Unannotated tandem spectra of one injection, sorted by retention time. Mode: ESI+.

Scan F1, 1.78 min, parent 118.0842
mz,intensity
99.9482,13
112.9774,15
118.0867,100

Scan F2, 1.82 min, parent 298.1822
mz,intensity
89.0543,10
131.0773,43
133.0825,33
134.0886,24
152.9476,25
166.0807,5
177.1203,19
221.1299,11
235.1202,44
253.1254,18
253.1765,31
254.1345,27
256.8957,21
257.2953,36
258.2759,10
261.0600,23
280.1202,25
281.2098,20
283.1767,59
284.1010,11
298.1854,100

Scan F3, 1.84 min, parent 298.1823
mz,intensity
109.0993,26
119.0700,13
133.0845,17
159.0868,13
167.0869,26
219.1314,15
235.1212,18
239.1467,17
242.0459,10
248.0943,16
253.1298,100
254.1275,11
257.2408,19
257.2812,19
258.2539,8
258.9006,11
280.1030,14
283.1703,30
296.1369,9

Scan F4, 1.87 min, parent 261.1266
mz,intensity
169.0740,12
184.1252,3
191.1314,13
220.9638,7
237.9619,7
261.1292,100

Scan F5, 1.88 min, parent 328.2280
mz,intensity
133.0820,28
158.0351,7
166.0856,37
175.0674,27
183.1010,25
248.1221,30
249.7295,37
283.1714,100
284.1769,81
288.9031,23
310.1869,41
312.1976,32
321.9950,31
326.1985,10
328.2284,95

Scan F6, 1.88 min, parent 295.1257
mz,intensity
120.0790,45
163.8954,32
164.0695,21
166.0880,100
186.1389,26
191.0937,27
192.8422,22
207.0854,9
273.0245,43
278.0495,5
278.0971,29

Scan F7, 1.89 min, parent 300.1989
mz,intensity
89.0602,7
133.0880,9
134.0894,6
159.1291,8
177.1142,34
216.9823,7
219.1307,6
281.1888,6
283.1750,100
284.1691,8
285.1815,12
298.1797,8
298.2706,8

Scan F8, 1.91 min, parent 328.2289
mz,intensity
133.0908,6
145.1214,4
159.0801,8
175.1656,2
177.1138,6
178.1113,9
191.1720,11
207.1469,7
209.1003,9
224.2121,6
246.8642,8
247.1196,7
266.0140,6
283.1288,7
283.1750,100
284.1764,22
284.7905,2
285.3245,2
286.9558,3
288.0739,6
288.1950,8
290.8991,8
310.1792,3
326.2058,16
326.2405,9

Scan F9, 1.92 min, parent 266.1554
mz,intensity
113.9645,43
182.9474,17
189.0608,11
208.1022,23
208.2408,5
224.1736,23
239.1694,12
248.1469,27
266.1562,100

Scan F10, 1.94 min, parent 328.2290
mz,intensity
101.0741,10
103.0366,12
105.0437,7
136.0766,16
160.1050,15
175.0959,6
177.1168,10
212.1681,2
232.0932,7
239.1513,6
247.1212,17
249.9648,6
265.1617,8
281.1935,7
283.1733,90
284.1813,9
309.2842,9
309.9879,4
313.1951,8
328.2323,100

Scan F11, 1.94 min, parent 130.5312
mz,intensity
94.8498,67
98.5114,100
113.9622,77

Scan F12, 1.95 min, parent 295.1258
mz,intensity
102.0524,46
120.0884,50
130.0476,51
136.0736,77
165.9282,8
166.0786,100
166.1695,10
166.2165,7
167.0940,29
210.8913,36
220.9534,45
230.1367,36
231.1170,61
242.9330,44
244.1315,11
278.0925,41

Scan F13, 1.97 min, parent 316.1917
mz,intensity
87.0442,27
107.0705,18
117.0711,16
169.1756,17
175.0935,85
177.1119,23
218.1349,16
252.1539,15
256.1151,14
263.1071,14
263.1498,100
264.1397,15
273.8822,17
283.1751,8
297.1618,10
298.1798,8
299.1530,11
313.0803,5
314.2111,14

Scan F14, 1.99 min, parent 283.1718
mz,intensity
89.0595,100
115.0778,28
133.0851,68
151.0937,60
153.1306,36
181.1982,23
200.9819,21
217.8902,22
266.0137,12
267.1295,24
270.7849,12
275.0296,9

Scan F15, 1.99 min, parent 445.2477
mz,intensity
159.0876,8
210.0632,11
213.1186,12
214.1090,9
226.1051,13
228.1199,100
228.1549,6
229.1303,18
230.1216,7
233.1750,3
239.9747,5
240.1191,19
256.1423,3
256.8539,9
262.1320,10
311.2037,10
329.1788,11
329.2086,11
338.1642,13
379.0164,6
396.8796,13
400.0441,10
426.0286,13
429.3275,5
431.2004,5
443.3540,11

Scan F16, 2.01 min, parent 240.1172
mz,intensity
115.0896,10
156.0773,6
168.0985,7
179.0723,7
240.1189,100

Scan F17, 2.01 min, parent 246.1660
mz,intensity
120.0790,21
187.0933,35
187.9369,17
210.1577,13
246.1698,100

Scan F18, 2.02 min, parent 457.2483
mz,intensity
102.0574,7
147.1110,10
209.1216,3
209.9450,5
223.0618,5
223.1020,5
240.1187,100
241.1242,15
242.0184,3
253.1165,6
258.1154,7
281.1459,3
290.0677,6
313.1638,6
324.1199,8
330.1807,4
354.0444,6
366.2001,5
385.2223,3
399.0498,6
404.2364,3
410.1926,4
413.0342,3
414.1975,5
421.0846,4

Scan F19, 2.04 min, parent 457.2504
mz,intensity
115.0418,8
148.0701,8
165.1129,6
185.0511,5
188.0665,8
222.1600,7
230.0727,3
239.1474,5
240.1196,100
241.1228,7
249.1649,5
253.0956,2
263.1680,6
308.0923,7
340.1234,4
351.2042,3
351.3519,8
455.2816,6
455.3173,5

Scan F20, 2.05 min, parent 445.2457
mz,intensity
129.1001,5
156.0772,5
204.1265,6
226.0951,6
227.1092,4
228.1174,100
228.1782,4
229.1232,11
230.1345,2
240.1237,31
256.1001,3
256.1259,7
278.1467,4
286.1530,5
291.0420,3
295.1650,2
318.1612,6
348.1649,3
399.0344,4

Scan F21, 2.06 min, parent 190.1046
mz,intensity
144.1009,100
145.1010,22
146.9063,3
158.0736,8
171.9901,11
172.0962,22
172.9592,7
190.1069,31

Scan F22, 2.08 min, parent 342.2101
mz,intensity
163.1084,32
195.1730,36
210.0925,37
228.1125,20
236.0597,45
241.1198,34
254.2089,35
281.0240,28
297.1187,50
297.1467,56
324.1567,37
326.1939,24
332.1851,44
340.0873,22
342.2077,100

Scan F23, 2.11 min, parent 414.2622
mz,intensity
104.0507,8
114.0955,9
120.0620,6
121.0625,7
132.1018,6
136.0638,8
154.0990,9
172.0946,7
176.1284,15
181.1082,9
217.1055,9
220.1607,7
228.1179,31
228.9684,7
236.9282,8
264.1849,12
265.1552,7
265.1802,7
281.1069,18
282.0930,7
284.1863,12
355.6959,14
360.6537,7
368.1906,6
370.2048,10
384.2065,13
406.7202,7
414.2682,100

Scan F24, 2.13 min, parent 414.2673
mz,intensity
107.0491,9
129.0975,14
136.0583,10
145.0659,14
162.0199,16
162.0431,12
165.0591,11
176.1244,7
184.0731,9
186.1212,10
205.1525,11
212.1179,8
213.1325,13
220.1517,29
224.1283,13
228.1082,14
228.1402,9
230.1338,9
256.1483,8
264.1671,12
281.0948,22
282.1138,11
295.1928,8
307.1155,11
368.0898,9
395.1234,12
405.7240,11
414.2696,100

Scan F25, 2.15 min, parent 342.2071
mz,intensity
89.0609,9
103.0419,8
103.0703,6
133.0920,17
174.9533,6
176.9619,8
177.1110,17
187.0636,9
191.0842,10
201.1221,6
209.1228,8
212.9851,9
220.9523,7
222.0857,6
239.1076,8
247.0767,6
279.1226,7
279.1464,8
295.1752,5
297.0980,6
297.1533,100
298.1556,11
299.1619,8
303.0073,10
305.2825,6
330.1938,10
340.1936,5
342.2072,68

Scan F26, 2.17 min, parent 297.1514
mz,intensity
103.0399,19
127.0469,24
131.0852,16
132.0983,21
133.0896,77
136.0763,21
149.0226,26
161.1660,8
165.9246,19
175.0993,16
191.0402,7
191.0557,10
191.0854,17
191.1514,5
193.0035,19
233.0754,16
239.0071,17
239.1455,16
239.8035,5
249.1379,23
251.1490,32
252.1530,17
253.1001,28
295.1653,30
297.1519,100

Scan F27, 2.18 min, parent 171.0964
mz,intensity
107.0867,17
108.9678,4
132.0001,12
132.0306,12
171.0981,100

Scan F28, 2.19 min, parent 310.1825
mz,intensity
102.0571,54
128.1458,34
141.9559,37
149.0601,32
155.0958,21
163.0947,28
177.1060,33
178.1332,35
215.1361,45
220.1518,37
225.8860,26
239.1520,99
240.1595,16
282.1854,100
283.1945,52
284.9739,38
294.9789,25

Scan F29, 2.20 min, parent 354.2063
mz,intensity
86.0960,28
88.0793,21
120.0795,18
133.0858,29
160.0936,36
160.1342,15
164.0473,13
182.0974,18
204.0990,14
204.1209,33
204.1715,23
219.1162,12
220.1510,17
224.9883,12
242.0901,13
248.1477,54
282.1867,33
292.1795,18
305.8529,18
310.1849,100
326.2145,29
335.1287,10
336.2156,20
336.2560,8
337.1593,19
340.1821,9
354.2026,39

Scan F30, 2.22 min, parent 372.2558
mz,intensity
116.0705,12
117.0585,3
133.0843,12
145.0758,5
160.0934,7
172.0237,4
177.1098,20
217.1022,3
233.1340,6
237.1342,5
239.1441,6
243.1104,3
253.1690,4
284.1669,4
288.9225,4
289.8416,4
326.1824,3
327.2014,97
328.1996,18
336.2021,7
354.2111,33
355.2142,7
357.2036,6
357.2339,4
358.2107,5
370.1901,4
370.2482,9
372.2561,100

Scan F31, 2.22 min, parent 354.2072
mz,intensity
82.9429,10
106.0468,13
120.0827,10
136.0773,10
144.0654,7
160.0998,19
176.1259,8
204.1246,46
205.1261,15
205.2534,3
220.1490,7
228.1147,7
248.1479,35
249.1479,13
254.1737,16
262.0400,9
265.7646,3
269.1657,15
288.2174,12
292.1785,7
294.8795,11
311.1935,10
326.2160,6
327.2013,15
329.8671,12
336.2053,10
337.2131,16
354.2111,100

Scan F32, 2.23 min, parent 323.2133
mz,intensity
123.0441,15
129.0538,10
133.0832,14
188.1277,100
189.1327,34
196.0680,15
264.1353,13
278.1594,88
279.1638,39
287.1642,17
289.1579,17
294.1831,3
306.1675,9
321.1246,9
321.1537,54

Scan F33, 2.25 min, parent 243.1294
mz,intensity
84.0443,19
131.0674,10
132.0986,8
152.1060,12
197.1279,100
199.1322,9
201.0253,9
225.1202,10
227.1233,7
238.1500,12
243.1304,91

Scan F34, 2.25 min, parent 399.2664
mz,intensity
84.1029,16
89.0617,13
102.0518,13
159.0921,16
160.0951,20
162.0873,15
190.1064,17
199.0756,11
201.1147,12
204.1253,27
205.1282,12
238.1559,13
241.0920,10
248.1542,19
264.1783,16
283.1891,11
317.1478,12
317.1817,12
326.2192,25
336.1720,13
336.1944,20
337.2072,17
354.1744,15
354.2123,100
355.2110,15
384.2320,28
385.2315,15
395.9327,20

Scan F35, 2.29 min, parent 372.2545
mz,intensity
89.0589,4
110.0992,3
133.0741,3
134.0871,4
144.1156,2
176.1243,3
177.1220,3
189.1279,3
261.1368,3
283.1718,5
284.1881,3
285.1716,4
307.1731,4
309.1982,2
325.2037,3
326.2189,2
327.2013,87
328.2010,15
329.2059,3
354.2126,9
354.8758,3
355.2153,4
357.2030,3
372.2578,100

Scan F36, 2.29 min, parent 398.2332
mz,intensity
132.1004,26
133.0880,36
170.1136,29
173.1569,22
204.1258,64
220.1555,22
248.1499,100
264.1754,34
284.1310,20
292.1729,27
293.1719,28
306.1576,9
308.1700,23
326.2128,20
337.1998,30
354.2174,47
355.2195,28
365.1740,8
396.2289,23

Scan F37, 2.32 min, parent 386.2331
mz,intensity
174.1125,63
175.1134,23
177.1249,36
199.1432,34
209.0836,30
213.0848,33
217.1011,39
266.0900,35
286.1943,34
292.1580,40
327.2003,24
341.1870,73
342.1700,37
350.2219,33
351.2238,19
367.1996,17
368.2206,33
370.6653,23
386.2342,100

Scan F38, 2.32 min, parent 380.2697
mz,intensity
75.0896,15
120.0797,16
159.0916,15
187.1414,97
188.1301,22
188.1557,13
201.1209,8
205.1549,31
206.1547,38
245.1028,9
284.1758,16
315.1261,13
317.2031,25
335.2146,100
336.2203,43
337.2194,10
373.7249,13
378.2092,25

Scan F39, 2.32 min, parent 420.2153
mz,intensity
110.0722,6
133.0775,8
175.1071,8
225.1431,9
230.1601,6
243.1908,12
263.0589,9
273.1547,3
314.1552,4
314.1978,4
327.1961,6
327.2215,9
350.1932,7
366.1015,6
378.0396,7
379.1818,6
382.2502,8
401.2295,21
414.1954,4
414.2963,2
418.2573,12
420.2192,100

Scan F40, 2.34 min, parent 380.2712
mz,intensity
75.0917,10
144.1044,10
170.1140,7
187.1428,61
187.1687,4
188.1267,29
189.1316,13
205.1535,67
206.1589,20
216.1126,6
263.1357,9
297.1481,16
299.1898,14
311.0982,12
314.6854,10
317.2069,21
326.1556,5
335.1412,7
335.2180,100
335.2574,14
335.4096,3
335.9404,2
336.2178,19
336.2459,6
351.0062,7
364.1691,7
378.2034,10

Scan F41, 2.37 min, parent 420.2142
mz,intensity
89.0562,1
133.0860,2
136.0752,3
143.1129,3
143.1350,1
163.0713,2
177.1082,2
216.0975,3
217.0924,1
217.1282,2
266.1815,2
314.1842,1
343.0333,2
349.1578,3
363.1519,1
385.0939,3
387.1518,1
390.2159,1
401.2349,14
402.2357,6
402.2591,3
414.8985,1
415.0641,1
418.2714,2
420.2197,100

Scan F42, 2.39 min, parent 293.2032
mz,intensity
125.0565,3
131.1199,2
170.1067,2
185.0671,3
188.1269,100
189.1306,8
190.1311,5
206.1347,6
230.1394,11
236.1580,3
248.1479,93
249.1531,24
259.1278,3
275.2554,3

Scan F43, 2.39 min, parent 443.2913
mz,intensity
87.0456,5
125.0685,6
160.0936,9
178.0582,4
184.1390,5
196.0940,5
204.1212,16
205.1264,5
222.0698,5
236.8467,5
248.1479,33
255.0770,6
268.1208,7
270.1282,8
292.1732,23
293.1632,9
306.1516,4
327.2744,4
364.7023,5
366.2263,4
370.2379,4
380.2193,10
384.2223,5
398.2372,100
399.2545,7
412.0197,7
426.2307,7
428.2559,16

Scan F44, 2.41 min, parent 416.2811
mz,intensity
86.0950,2
89.0566,2
116.0690,2
133.0846,7
160.1017,3
177.1110,10
177.1372,2
186.1177,2
227.0751,2
231.1671,2
248.1466,2
283.1759,3
285.1516,2
327.2029,3
370.2307,2
371.2271,52
372.2342,13
373.2321,3
375.2038,2
380.1361,2
380.2245,6
383.7335,4
384.2092,2
398.1913,3
398.2375,15
399.1890,2
399.2459,5
416.2830,100

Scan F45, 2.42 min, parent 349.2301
mz,intensity
86.0941,4
89.1073,30
120.0789,2
130.0871,6
133.0620,3
151.0942,7
172.1314,2
176.1436,4
183.1494,2
184.1353,8
188.1357,5
189.1303,3
201.1269,3
201.1597,15
202.1496,5
219.1689,80
227.1387,3
235.1345,3
245.1490,4
246.1467,3
254.0396,3
276.1355,2
302.0569,6
313.2151,10
314.2145,2
331.2237,32
332.2262,6
349.2334,100

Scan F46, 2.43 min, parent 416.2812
mz,intensity
89.0590,3
103.0377,2
133.0844,12
134.0925,2
155.9871,2
160.0982,2
177.1158,2
188.1202,1
195.0678,2
205.1195,1
221.1354,4
222.1462,2
227.1361,2
235.1696,1
246.1534,2
254.1465,2
263.1727,1
328.2053,2
370.2420,3
371.2268,43
372.2334,3
373.2422,2
385.1972,1
398.2358,18
401.2361,2
408.7545,1
414.1723,1
416.2831,100

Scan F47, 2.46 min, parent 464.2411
mz,intensity
101.0660,3
145.0845,2
147.0746,2
157.1095,3
159.0893,3
171.1055,2
173.1247,2
195.1086,2
199.0838,2
205.0975,3
207.1194,2
212.1096,2
251.1539,3
256.1168,2
263.1310,2
266.0899,2
268.1090,2
270.1823,3
286.1615,2
304.1788,2
342.1428,2
356.1927,2
409.3557,2
409.7201,2
445.2593,12
450.2839,2
458.1840,2
464.2436,100

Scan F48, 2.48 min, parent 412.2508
mz,intensity
136.0729,9
140.0432,13
157.1389,12
174.1145,23
201.1054,10
210.0788,8
218.1363,40
219.1438,10
228.1222,12
252.1160,10
262.1673,100
262.8671,9
264.1634,12
306.1946,28
307.1899,28
322.1729,10
322.2149,8
326.2218,12
333.0233,15
370.2494,17
393.2248,11
394.2499,37
396.2223,9
398.2390,64
398.2890,9
409.7567,9
410.1886,19
412.2513,47

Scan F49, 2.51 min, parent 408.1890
mz,intensity
115.0341,9
166.0119,23
171.1143,30
176.1258,29
182.0785,21
221.0798,26
232.1108,24
238.0775,37
251.1104,37
260.0659,31
282.0282,8
284.1213,32
312.1174,18
332.1055,24
347.1640,15
349.1887,100
383.2029,34
387.2572,27
400.4133,22
401.7058,48
403.9772,31
405.2790,23
406.2129,25

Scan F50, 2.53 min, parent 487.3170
mz,intensity
116.0685,7
128.0720,9
166.0896,8
188.0708,13
204.1227,23
218.1474,7
248.1515,52
264.1860,12
278.1520,8
283.1433,8
292.1690,31
305.1198,7
336.2024,8
337.2019,7
348.1871,8
386.1752,8
414.2728,12
424.2538,12
442.2663,100
442.8745,7
443.2603,24
444.2757,16
445.2656,14
453.2608,7
459.2274,8
472.2725,24
484.9358,13
485.5192,11

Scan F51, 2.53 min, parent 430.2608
mz,intensity
86.0628,35
160.0856,35
166.0818,31
177.1101,28
189.1173,25
196.1234,28
224.0925,39
228.1177,59
228.1629,26
252.1240,27
278.1740,22
279.1379,29
281.1212,36
313.0863,25
328.2091,28
329.0487,28
330.1509,32
354.8770,21
370.2318,25
374.1519,20
385.1925,47
412.2596,36
413.2502,62
414.2180,23
415.2558,91
416.2556,20
428.2271,27
430.2632,100

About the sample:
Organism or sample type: Homo sapiens
MS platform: maXis
Preparation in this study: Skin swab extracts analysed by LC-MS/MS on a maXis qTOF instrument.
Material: skin swab extract
Dataset: skin swabs
MassIVE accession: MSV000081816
